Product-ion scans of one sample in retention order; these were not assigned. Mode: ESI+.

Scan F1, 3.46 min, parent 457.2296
m/z	I
84.075	0.11
86.089	0.22
110.062	0.07
116.061	0.20
120.071	0.15
130.040	0.07
136.063	0.11
155.104	0.08
169.120	0.07
183.102	0.05
186.114	0.06
187.092	0.07
201.109	1.00
202.114	0.06
215.087	0.07
226.101	0.05
229.101	0.27
229.138	0.10

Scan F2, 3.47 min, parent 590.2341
m/z	I
86.091	0.40
102.047	0.21
110.063	0.32
120.070	0.62
127.080	0.21
129.093	0.69
136.063	0.22
155.071	0.29
169.086	0.29
171.061	0.36
197.111	0.25
199.093	0.40
217.120	0.21
226.102	0.26
227.087	0.34
350.179	0.25
477.161	0.73
590.232	1.00

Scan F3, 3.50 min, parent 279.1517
m/z	I
86.090	0.46
91.047	0.71
103.050	0.16
118.057	0.18
120.072	0.77
121.074	0.22
130.059	0.15
143.070	0.14
144.072	0.13
161.088	0.15
175.074	0.65
186.025	0.14
186.077	0.51
198.093	0.13
203.104	0.49
218.063	0.16
231.097	1.00
232.101	0.31

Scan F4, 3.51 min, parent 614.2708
m/z	I
84.074	0.44
86.054	0.54
110.063	0.56
120.073	0.58
129.092	1.00
150.049	0.46
155.072	0.40
170.050	0.39
171.066	0.47
173.079	0.46
181.085	0.45
189.074	0.52
208.096	0.52
278.130	0.43
346.124	0.74
363.154	0.73
446.193	0.41
474.176	0.92

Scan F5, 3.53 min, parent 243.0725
m/z	I
103.048	0.13
116.042	0.09
118.057	0.12
120.071	0.08
130.057	0.13
145.068	0.27
146.072	0.08
157.057	0.07
170.061	0.48
172.077	1.00
173.079	0.14
182.059	0.07
198.054	0.95
199.056	0.16
200.069	0.12
216.064	0.54
217.068	0.12
243.072	0.38

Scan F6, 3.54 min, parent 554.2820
m/z	I
110.065	0.07
120.073	0.10
126.045	0.15
129.093	0.20
136.067	0.08
155.073	0.07
169.123	0.08
183.101	0.08
183.137	0.12
195.103	0.14
197.117	0.07
201.111	0.18
229.140	0.97
230.145	0.16
263.122	0.25
326.187	1.00
327.189	0.27
360.168	0.33

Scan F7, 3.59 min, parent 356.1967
m/z	I
84.039	0.18
86.091	0.62
110.068	0.11
120.073	0.12
129.057	0.25
130.055	0.19
130.080	0.12
132.094	0.16
134.087	0.21
138.011	0.15
141.059	0.11
187.099	0.13
193.087	0.14
197.117	1.00
198.046	0.13
198.119	0.16
261.020	0.11
305.124	0.12

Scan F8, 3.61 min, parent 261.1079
m/z	I
115.047	0.09
117.050	0.07
118.058	0.33
130.057	0.31
131.061	0.04
132.073	0.46
133.075	0.08
142.056	0.24
143.063	0.12
144.072	0.26
146.051	1.00
147.055	0.10
159.082	0.83
160.066	0.09
160.085	0.11
170.050	0.28
188.059	0.66
189.062	0.07

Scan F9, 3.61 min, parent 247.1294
m/z	I
93.063	0.08
103.048	0.27
105.065	0.13
113.028	0.37
115.048	0.07
117.062	0.18
118.059	0.13
119.067	0.09
120.073	1.00
121.076	0.22
124.080	0.07
130.057	0.14
131.064	0.09
132.074	0.12
148.065	0.08
174.117	0.80
175.120	0.10
202.108	0.08

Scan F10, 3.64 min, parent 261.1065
m/z	I
115.046	0.13
117.051	0.08
118.057	0.43
119.061	0.07
130.057	0.46
132.072	0.64
142.057	0.27
143.063	0.15
144.072	0.35
146.051	1.00
147.054	0.09
158.073	0.10
159.082	0.76
160.084	0.21
169.067	0.07
170.050	0.29
188.058	0.66
189.060	0.11

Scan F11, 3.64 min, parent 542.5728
m/z	I
84.075	0.11
116.065	0.14
120.073	0.28
129.094	0.41
136.068	0.17
166.077	0.12
169.123	0.35
181.085	0.13
181.122	0.19
197.117	0.18
217.118	0.18
226.141	0.21
245.111	0.15
263.121	1.00
264.126	0.20
341.160	0.13
342.163	0.10
405.154	0.13

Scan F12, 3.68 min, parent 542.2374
m/z	I
84.075	0.22
120.072	0.27
129.094	0.53
136.067	0.38
166.074	0.17
169.122	0.41
181.123	0.20
183.101	0.24
183.136	0.14
195.099	0.15
197.115	0.21
217.120	0.18
226.139	0.49
240.121	0.20
263.121	1.00
323.147	0.17
326.151	0.27
341.160	0.17

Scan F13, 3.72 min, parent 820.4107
m/z	I
171.068	0.08
183.139	0.12
195.066	0.07
213.074	0.07
228.123	0.14
230.100	0.11
266.099	0.23
327.184	0.08
343.179	0.09
351.183	1.00
352.187	0.26
379.177	0.77
380.180	0.12
450.245	0.47
478.238	0.84
479.241	0.20
591.319	0.23
592.320	0.08

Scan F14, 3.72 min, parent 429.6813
m/z	I
103.050	0.20
110.068	0.17
120.074	0.29
129.095	0.24
136.065	0.23
183.138	0.24
251.126	0.20
255.123	0.16
258.105	0.17
281.138	0.24
301.138	0.68
322.135	0.17
322.660	0.30
336.655	1.00
337.155	0.39
337.656	0.23
339.146	0.18
381.155	0.22

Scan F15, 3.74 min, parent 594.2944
m/z	I
115.084	0.58
120.077	0.20
129.099	0.27
150.054	0.31
181.093	0.77
183.146	0.23
198.119	0.32
199.104	0.17
209.087	0.77
226.113	1.00
278.143	0.40
296.152	0.28
323.161	0.27
406.198	0.27
434.192	0.38
436.241	0.21
531.242	0.17
544.268	0.30

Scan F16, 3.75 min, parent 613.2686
m/z	I
115.084	0.23
129.099	0.29
181.092	0.33
209.087	0.32
447.694	0.25
448.192	0.24
453.701	0.30
467.208	0.34
475.214	0.52
476.204	0.22
498.219	0.33
502.733	0.33
503.239	0.23
524.746	0.34
525.741	0.30
547.748	0.82
548.250	0.31
613.269	1.00

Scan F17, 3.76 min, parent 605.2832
m/z	I
102.053	0.20
115.083	0.34
120.078	0.30
129.098	0.46
133.031	0.21
150.055	0.32
156.075	0.23
181.093	0.79
198.121	0.20
209.087	1.00
226.113	0.77
278.143	0.23
323.162	0.20
372.150	0.23
435.206	0.21
544.265	0.24
566.247	0.47
567.247	0.27

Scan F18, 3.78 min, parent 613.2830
m/z	I
129.103	0.28
181.097	0.27
209.091	0.25
226.120	0.25
226.157	0.20
453.214	0.30
475.224	0.67
475.723	0.22
476.215	0.25
498.225	0.35
502.746	0.26
503.246	0.23
524.758	0.40
525.259	0.20
547.763	0.48
548.264	0.52
548.763	0.21
613.281	1.00

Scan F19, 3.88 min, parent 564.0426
m/z	I
120.073	0.46
129.057	0.24
129.094	1.00
136.067	0.39
143.110	0.30
155.074	0.29
159.080	0.21
171.103	0.25
207.061	0.19
209.079	0.22
212.095	0.26
215.126	0.21
217.119	0.30
226.143	0.34
244.114	0.19
276.141	0.24
499.278	0.19
561.274	0.31

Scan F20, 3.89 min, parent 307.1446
m/z	I
84.077	0.32
106.056	0.22
108.036	0.16
111.037	0.16
120.074	0.28
126.083	0.58
156.068	0.21
176.058	1.00
177.061	0.19
180.022	0.15
194.067	0.32
209.084	0.15
219.085	0.17
256.117	0.16
262.119	0.16
262.142	0.17
273.143	0.23
307.142	0.61

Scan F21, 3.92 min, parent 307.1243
m/z	I
92.038	0.16
108.030	0.54
110.045	0.03
113.043	0.02
126.050	0.03
127.034	0.04
141.036	0.09
154.041	0.19
155.049	0.09
155.992	0.30
156.057	1.00
157.028	0.04
157.057	0.03
173.037	0.14
217.997	0.08
230.015	0.03
230.052	0.11
245.073	0.13

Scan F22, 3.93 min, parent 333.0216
m/z	I
108.033	0.12
120.069	0.07
127.035	0.07
133.849	0.07
142.137	0.09
147.028	0.09
157.079	0.07
159.952	0.07
189.047	0.10
206.059	0.11
234.116	0.07
240.966	0.09
284.140	0.08
311.046	0.07
320.063	0.08
322.009	0.07
331.165	0.21
333.021	1.00

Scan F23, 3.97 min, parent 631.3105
m/z	I
101.064	0.15
102.049	0.14
110.064	0.14
120.072	0.18
129.096	0.49
136.069	0.14
171.069	0.12
171.107	0.15
197.122	0.12
199.062	0.11
199.173	0.14
226.107	0.15
244.082	0.12
333.045	0.19
419.168	0.17
518.235	0.51
519.236	0.15
631.309	1.00

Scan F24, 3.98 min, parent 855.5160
m/z	I
169.138	0.04
197.133	0.07
199.112	0.05
263.145	0.18
264.148	0.03
296.203	0.07
298.183	0.18
360.201	1.00
361.203	0.20
369.257	0.05
397.254	0.32
398.257	0.06
459.270	0.05
468.328	0.06
478.312	0.04
496.324	0.30
497.327	0.09
855.515	0.15

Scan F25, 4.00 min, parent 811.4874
m/z	I
129.104	0.11
136.080	0.06
155.086	0.06
169.138	0.10
197.132	0.07
226.159	0.11
254.155	0.20
263.145	0.28
325.231	0.18
326.229	0.05
353.225	0.16
360.200	1.00
361.202	0.22
424.301	0.15
450.279	0.06
452.295	0.21
459.270	0.06
811.486	0.11

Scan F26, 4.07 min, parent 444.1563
m/z	I
84.081	0.07
93.043	0.05
120.083	0.05
129.103	0.05
158.098	0.06
171.055	0.04
183.111	0.04
199.051	0.04
227.103	0.04
229.143	0.05
301.120	0.19
302.121	0.05
314.093	0.18
315.099	0.04
342.089	0.06
370.082	0.06
426.143	0.05
444.154	1.00

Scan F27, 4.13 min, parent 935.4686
m/z	I
110.072	0.17
120.079	0.18
129.101	0.26
130.064	0.15
155.082	0.19
173.091	0.15
183.113	0.14
186.126	0.20
201.122	0.28
218.149	0.16
227.100	0.20
257.154	0.15
317.125	1.00
326.206	0.40
360.194	0.45
361.192	0.16
453.211	0.18
644.011	0.88

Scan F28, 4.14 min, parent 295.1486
m/z	I
85.040	0.04
91.056	0.04
103.056	0.17
104.059	0.03
105.070	0.03
113.036	0.10
118.067	0.03
120.082	1.00
121.085	0.14
130.067	0.21
131.073	0.09
144.082	0.07
148.076	0.03
182.067	0.03
205.104	0.03
222.130	0.18
223.133	0.06
267.151	0.04

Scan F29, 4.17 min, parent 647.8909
m/z	I
120.084	0.07
129.106	0.11
183.154	0.09
197.136	0.12
211.149	0.13
230.120	0.11
263.146	0.78
264.147	0.11
296.204	0.08
298.183	0.07
312.201	0.09
360.202	1.00
361.204	0.19
440.260	0.08
523.305	0.09
541.309	0.13
542.314	0.06
638.372	0.07

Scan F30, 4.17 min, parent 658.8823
m/z	I
110.073	0.10
120.085	0.18
126.057	0.12
129.105	0.39
136.080	0.12
183.155	0.62
211.148	0.20
215.146	0.10
263.147	0.85
264.150	0.11
313.162	0.09
360.201	1.00
361.206	0.28
362.205	0.12
379.220	0.10
382.182	0.21
464.806	0.09
558.203	0.09

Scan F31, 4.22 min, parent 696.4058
m/z	I
84.082	0.07
120.083	0.10
126.057	0.13
129.103	0.15
169.137	0.09
183.151	0.09
195.115	0.07
197.130	0.12
199.108	0.07
263.142	0.94
264.147	0.19
308.197	0.10
360.196	1.00
361.199	0.36
409.249	0.11
537.310	0.10
620.341	0.07
638.354	0.25

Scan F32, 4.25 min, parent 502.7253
m/z	I
120.077	1.00
129.097	0.15
263.130	0.16
287.128	0.31
323.158	0.18
358.658	0.23
380.670	0.18
381.171	0.17
384.178	0.15
396.688	0.15
407.181	0.39
407.683	0.24
420.186	0.22
420.693	0.14
429.194	0.50
429.697	0.34
480.713	0.18
502.724	0.43

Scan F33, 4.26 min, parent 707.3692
m/z	I
86.093	0.59
120.076	0.59
126.052	0.30
129.099	0.81
143.075	0.34
183.143	0.22
195.104	0.30
200.130	0.20
228.127	0.31
240.126	0.25
263.131	0.92
360.179	0.96
361.190	0.21
382.165	0.25
452.214	0.22
456.264	0.23
659.345	0.22
707.362	1.00

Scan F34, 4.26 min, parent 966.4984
m/z	I
263.132	0.11
360.181	1.00
361.184	0.18
362.186	0.02
381.201	0.03
409.196	0.10
410.199	0.02
459.245	0.03
480.265	0.04
508.260	0.15
509.263	0.04
607.326	0.06
608.328	0.02

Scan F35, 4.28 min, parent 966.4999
m/z	I
169.128	0.02
263.131	0.10
360.182	1.00
361.184	0.18
362.186	0.02
381.201	0.03
409.196	0.12
410.198	0.02
459.245	0.03
480.267	0.03
508.261	0.16
509.264	0.04
607.326	0.07
608.329	0.03

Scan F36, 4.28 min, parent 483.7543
m/z	I
140.068	0.22
169.129	0.84
170.131	0.11
195.107	0.09
197.123	0.85
263.130	1.00
264.133	0.25
292.120	0.12
294.173	0.13
296.188	0.63
297.190	0.15
310.130	0.24
360.180	0.44
361.186	0.12
381.201	0.20
393.238	0.15
395.253	0.33
409.195	0.23

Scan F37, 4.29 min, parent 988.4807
m/z	I
129.096	0.01
263.131	0.03
264.133	0.01
360.181	0.15
361.184	0.05
362.186	0.01
409.194	0.02
508.259	0.03
607.325	0.01
629.312	0.01
841.415	0.02
842.415	0.01
944.452	0.02
945.451	0.01
960.422	0.05
961.424	0.03
962.417	0.01
988.481	1.00

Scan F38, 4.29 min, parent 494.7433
m/z	I
120.078	0.39
129.099	0.19
140.065	0.31
169.129	1.00
197.121	0.30
263.131	0.49
285.112	0.28
292.118	0.29
310.128	0.44
334.162	0.32
360.179	0.51
381.203	0.36
382.161	0.50
383.165	0.22
403.181	0.17
409.198	0.35
433.228	0.21
481.224	0.62

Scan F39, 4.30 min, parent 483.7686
m/z	I
140.070	0.30
169.133	1.00
170.138	0.12
185.093	0.15
197.129	0.85
198.133	0.15
263.139	0.93
264.140	0.19
292.129	0.25
296.197	0.62
310.139	0.22
360.191	0.39
361.194	0.11
381.213	0.20
393.250	0.18
395.266	0.32
409.205	0.23
410.208	0.11

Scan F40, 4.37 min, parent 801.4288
m/z	I
120.081	0.63
129.102	1.00
136.077	0.39
159.091	0.55
166.084	0.43
169.134	0.54
186.083	0.42
186.124	0.66
212.105	0.43
214.117	0.67
226.157	0.77
229.138	0.42
240.135	0.37
263.138	0.41
277.116	0.41
283.145	0.39
296.138	0.41
400.192	0.66

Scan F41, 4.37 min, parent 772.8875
m/z	I
110.073	0.40
120.081	0.48
129.104	1.00
136.074	0.91
143.117	0.84
154.086	0.60
155.082	0.37
171.113	0.37
183.147	0.48
200.140	0.71
211.146	0.48
251.102	0.36
263.136	0.42
279.096	0.49
285.156	0.55
286.156	0.38
693.355	0.40
693.860	0.38

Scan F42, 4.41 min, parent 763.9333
m/z	I
98.060	0.05
126.056	0.05
167.119	0.05
183.149	0.36
184.152	0.05
195.112	0.07
211.145	0.25
263.138	0.42
264.142	0.06
308.197	0.08
360.192	1.00
361.195	0.23
382.174	0.10
707.391	0.41
707.891	0.31
708.392	0.12
708.893	0.08
763.932	0.14

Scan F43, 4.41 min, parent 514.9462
m/z	I
86.097	0.26
98.063	0.20
120.081	0.35
126.053	0.22
183.148	1.00
211.143	0.74
263.139	0.20
343.175	0.20
352.177	0.22
401.712	0.30
402.710	0.21
420.222	0.23
423.720	0.22
428.217	0.20
451.244	0.29
451.747	0.32
477.244	0.22
477.925	0.20

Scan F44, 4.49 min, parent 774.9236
m/z	I
84.084	0.26
102.054	0.34
110.070	0.29
120.081	0.22
129.100	0.44
136.076	0.29
143.119	0.25
183.148	0.29
235.111	0.26
360.189	0.21
644.829	0.26
693.363	0.31
693.859	0.23
701.384	0.27
752.909	0.28
772.417	0.27
772.918	0.37
774.921	1.00

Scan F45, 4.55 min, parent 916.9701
m/z	I
104.051	0.30
120.080	0.35
129.101	0.61
136.077	0.46
148.059	0.51
191.086	0.31
201.069	0.43
219.079	0.40
226.153	0.47
228.133	0.34
241.081	0.46
259.091	0.57
277.104	0.34
300.138	0.95
318.149	1.00
388.136	0.30
406.143	0.44
718.360	0.40

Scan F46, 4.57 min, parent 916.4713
m/z	I
84.082	0.47
120.081	0.67
129.103	0.93
136.076	0.76
148.061	0.81
183.110	0.58
185.164	0.52
201.070	0.51
219.079	0.52
226.155	0.73
259.091	1.00
277.102	0.46
300.138	0.84
301.146	0.59
343.158	0.54
406.144	0.55
561.252	0.53
718.363	0.50

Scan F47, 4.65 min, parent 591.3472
m/z	I
86.095	0.02
115.080	0.03
117.070	0.08
120.081	0.02
129.102	0.10
179.085	0.03
191.086	0.04
205.101	0.05
213.128	0.02
233.133	0.20
234.135	0.07
268.172	0.02
278.190	1.00
279.194	0.21
280.194	0.03
303.111	0.02
434.792	0.02
589.297	0.02

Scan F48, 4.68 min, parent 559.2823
m/z	I
120.079	0.83
140.066	0.32
349.665	0.26
380.683	0.27
381.184	0.35
397.200	0.31
407.194	0.57
407.690	0.32
429.210	1.00
429.709	0.65
430.217	0.27
457.728	0.53
479.736	0.43
481.231	0.27
502.741	0.89
503.245	0.97
537.268	0.30
559.285	0.80

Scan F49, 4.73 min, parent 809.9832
m/z	I
120.083	0.11
167.119	0.07
183.150	0.09
197.129	0.09
211.142	0.07
245.131	0.10
263.140	0.12
285.159	0.07
360.192	0.38
361.192	0.12
376.226	0.15
377.226	0.07
473.274	1.00
474.279	0.28
475.284	0.14
638.350	0.10
644.009	0.08
650.383	0.07

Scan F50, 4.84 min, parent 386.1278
m/z	I
84.010	0.10
108.044	0.10
115.954	0.11
146.064	0.12
149.934	0.11
153.079	0.13
156.008	0.10
157.054	0.11
171.082	0.10
215.058	0.11
229.109	1.00
230.116	0.57
231.121	0.36
273.061	0.10
312.949	0.10
344.219	0.13
383.320	0.12
386.130	0.36

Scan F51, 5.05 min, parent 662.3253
m/z	I
164.071	0.24
166.085	0.12
180.102	0.18
317.150	0.06
329.149	0.21
330.153	0.06
331.166	0.54
332.167	0.17
333.172	0.05
343.166	1.00
344.168	0.23
345.171	0.07
494.227	0.21
494.294	0.04
495.230	0.08
496.244	0.18
497.250	0.05
508.243	0.24

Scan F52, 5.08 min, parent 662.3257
m/z	I
110.069	0.11
129.098	0.10
131.088	0.10
164.072	0.17
166.086	0.21
180.102	0.15
329.153	0.08
331.164	0.57
332.166	0.16
343.165	1.00
344.168	0.30
494.228	0.35
495.231	0.09
496.246	0.11
497.231	0.08
498.246	0.08
508.243	0.13
559.334	0.08

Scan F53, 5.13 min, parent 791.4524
m/z	I
84.085	0.07
103.056	0.06
127.084	0.07
129.100	0.08
130.048	0.06
155.082	0.10
215.104	0.07
351.132	0.06
399.198	0.07
421.702	0.06
452.215	0.08
555.319	0.06
581.789	0.07
667.857	0.06
711.247	0.06
739.444	0.07
746.679	0.06
791.451	1.00

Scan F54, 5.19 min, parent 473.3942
m/z	I
116.069	0.54
158.081	0.33
257.121	0.31
266.124	0.24
268.120	0.66
280.115	0.33
287.133	0.39
298.130	1.00
299.133	0.40
307.120	0.28
310.133	0.38
328.144	0.42
347.111	0.24
375.086	0.33
378.296	0.26
396.309	0.42
471.375	0.39
473.393	0.47

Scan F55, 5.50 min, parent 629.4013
m/z	I
79.055	0.15
84.080	0.14
102.055	0.11
141.110	0.11
235.124	0.15
277.093	0.12
290.220	0.11
322.141	0.12
349.970	0.11
358.113	0.14
391.853	0.14
396.451	0.14
396.850	0.12
453.222	0.12
493.178	0.12
508.246	0.12
579.249	0.13
629.402	1.00

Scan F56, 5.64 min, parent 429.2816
m/z	I
80.934	0.09
135.118	0.09
152.075	0.09
156.064	0.10
203.129	0.10
246.926	0.09
248.961	0.09
254.864	0.09
285.065	0.10
288.965	0.09
289.112	0.09
311.225	0.09
321.874	0.10
359.272	0.09
389.911	0.12
390.842	0.09
415.171	0.09
429.282	1.00

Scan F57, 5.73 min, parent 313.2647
m/z	I
81.070	0.16
93.082	0.17
105.070	0.38
106.072	0.23
159.010	0.12
166.102	0.13
173.141	0.12
197.944	0.12
215.090	0.12
232.926	0.22
237.095	0.13
243.190	0.35
243.908	0.12
257.878	0.12
263.083	0.13
266.962	0.12
269.915	0.12
313.264	1.00

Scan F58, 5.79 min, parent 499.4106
m/z	I
98.062	0.14
112.073	0.11
116.071	0.32
123.115	0.12
134.061	0.11
158.081	0.30
163.034	0.12
167.120	0.11
273.127	0.12
310.885	0.14
353.194	0.15
396.471	0.11
404.331	0.14
410.216	0.11
412.769	0.11
422.327	0.14
440.334	0.11
499.409	1.00

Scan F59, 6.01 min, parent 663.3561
m/z	I
86.097	0.09
87.044	0.11
108.078	0.08
111.102	0.09
112.074	0.09
129.103	0.14
213.156	0.08
242.179	0.08
259.202	0.09
301.932	0.09
343.129	0.09
355.166	0.09
428.181	0.09
437.037	0.10
501.296	0.09
511.036	0.10
661.448	0.09
663.355	1.00

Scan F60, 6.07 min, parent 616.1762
m/z	I
123.080	0.12
130.107	0.13
136.073	0.16
187.086	0.12
197.165	0.12
202.038	0.12
210.105	0.11
286.924	0.11
290.901	0.13
300.138	0.25
386.477	0.13
437.278	0.18
454.802	0.11
457.813	0.12
557.159	0.45
558.160	0.29
614.182	0.27
616.179	1.00

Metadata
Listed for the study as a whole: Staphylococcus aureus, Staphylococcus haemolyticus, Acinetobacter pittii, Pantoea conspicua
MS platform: maXis
Preparation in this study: 50% MeOH extraction of bacterial isolates; C18 reversed-phase UHPLC, Bruker maXis Impact QTOF, positive mode LC-MS/MS, 5 uL injection.
Method: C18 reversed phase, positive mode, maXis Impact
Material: bacterial isolate extract
Extract: 50% methanol
Project: Metabolome vs Metagenome Project
